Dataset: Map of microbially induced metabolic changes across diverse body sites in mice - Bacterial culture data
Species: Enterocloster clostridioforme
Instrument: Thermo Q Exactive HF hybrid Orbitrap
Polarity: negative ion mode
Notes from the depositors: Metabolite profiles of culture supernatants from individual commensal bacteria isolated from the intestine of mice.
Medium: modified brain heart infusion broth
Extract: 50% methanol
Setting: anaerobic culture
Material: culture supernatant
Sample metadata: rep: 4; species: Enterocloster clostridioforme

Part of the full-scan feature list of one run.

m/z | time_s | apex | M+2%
420.658 | 402 | 3.7e4 | -
558.591 | 402 | 3.6e4 | -
590.539 | 402 | 3.2e4 | -
406.681 | 402 | 2.9e4 | -
390.707 | 402 | 2.8e4 | -
506.624 | 402 | 2.6e4 | -
261.812 | 402 | 2.5e4 | -
184.831 | 402 | 2.4e4 | -
220.797 | 402 | 2.4e4 | -
596.530 | 402 | 2.2e4 | -
230.809 | 402 | 2.1e4 | -
493.949 | 402 | 2.1e4 | -
211.873 | 402 | 2.0e4 | -
492.593 | 402 | 1.9e4 | -
336.713 | 402 | 1.9e4 | -
582.553 | 402 | 1.9e4 | -
453.962 | 402 | 1.9e4 | -
180.859 | 402 | 1.9e4 | -
610.507 | 402 | 1.8e4 | -
178.858 | 402 | 1.6e4 | -
205.886 | 402 | 1.6e4 | -
100.933 | 402 | 1.5e4 | -
159.844 | 402 | 1.4e4 | -
632.523 | 402 | 1.4e4 | -
174.860 | 402 | 1.3e4 | -
376.677 | 402 | 1.2e4 | -
436.632 | 402 | 1.2e4 | -
250.821 | 402 | 1.0e4 | -
485.767 | 402 | 1.0e4 | -
178.050 | 402 | 1.0e4 | -
302.744 | 403 | 9.2e4 | -
336.787 | 403 | 9.2e4 | -
358.706 | 403 | 7.8e4 | -
520.601 | 403 | 7.7e4 | -
502.630 | 403 | 7.2e4 | -
418.661 | 403 | 7.1e4 | -
398.693 | 403 | 7.0e4 | -
516.607 | 403 | 6.9e4 | -
504.627 | 403 | 6.5e4 | -
500.633 | 403 | 5.7e4 | -
209.833 | 403 | 5.5e4 | -
127.870 | 403 | 5.1e4 | -
234.847 | 403 | 5.0e4 | -
536.575 | 403 | 4.7e4 | -
136.861 | 403 | 4.5e4 | -
440.678 | 403 | 4.1e4 | -
594.533 | 403 | 3.9e4 | -
532.581 | 403 | 3.6e4 | -
394.745 | 403 | 3.5e4 | -
221.902 | 403 | 3.4e4 | -
562.585 | 403 | 3.3e4 | -
304.741 | 403 | 2.8e4 | -
495.946 | 403 | 2.8e4 | -
163.846 | 403 | 2.5e4 | -
164.874 | 403 | 2.4e4 | -
322.935 | 403 | 2.1e4 | -
498.636 | 403 | 2.1e4 | -
480.614 | 403 | 2.0e4 | -
618.547 | 403 | 1.8e4 | -
650.494 | 403 | 1.8e4 | -
394.006 | 403 | 1.5e4 | -
569.879 | 403 | 1.4e4 | -
598.527 | 403 | 1.4e4 | -
524.595 | 403 | 1.4e4 | -
388.710 | 403 | 8.6e4 | -
94.907 | 403 | 7.9e4 | -
200.047 | 403 | 2.9e4 | -
336.168 | 403 | 2.7e4 | -
454.700 | 403 | 2.6e4 | -
92.934 | 403 | 2.5e4 | -
164.796 | 403 | 2.5e4 | -
290.016 | 403 | 2.3e4 | -
217.029 | 403 | 1.8e4 | -
316.721 | 403 | 1.8e4 | -
92.922 | 403 | 1.7e4 | -
511.920 | 403 | 1.7e4 | -
328.113 | 403 | 1.6e4 | -
257.113 | 403 | 1.5e4 | -
177.912 | 403 | 1.5e4 | -
465.173 | 403 | 1.4e4 | -
484.651 | 403 | 1.2e4 | -
203.843 | 403 | 1.1e4 | -
80.974 | 404 | 9.3e4 | -
338.784 | 404 | 5.4e4 | -
429.197 | 404 | 3.4e4 | -
215.032 | 404 | 3.4e4 | -
412.716 | 404 | 2.6e4 | -
147.044 | 404 | 2.5e4 | -
223.899 | 404 | 1.3e4 | -
281.984 | 404 | 1.3e4 | -
466.680 | 404 | 1.1e4 | -
396.004 | 404 | 1.0e4 | -
92.911 | 404 | 9.1e4 | -
92.944 | 404 | 7.9e4 | -
94.908 | 404 | 6.1e4 | -
352.760 | 404 | 5.4e4 | -
160.804 | 404 | 5.3e4 | -
94.942 | 404 | 5.2e4 | -
162.800 | 404 | 5.0e4 | -
112.897 | 404 | 4.9e4 | -
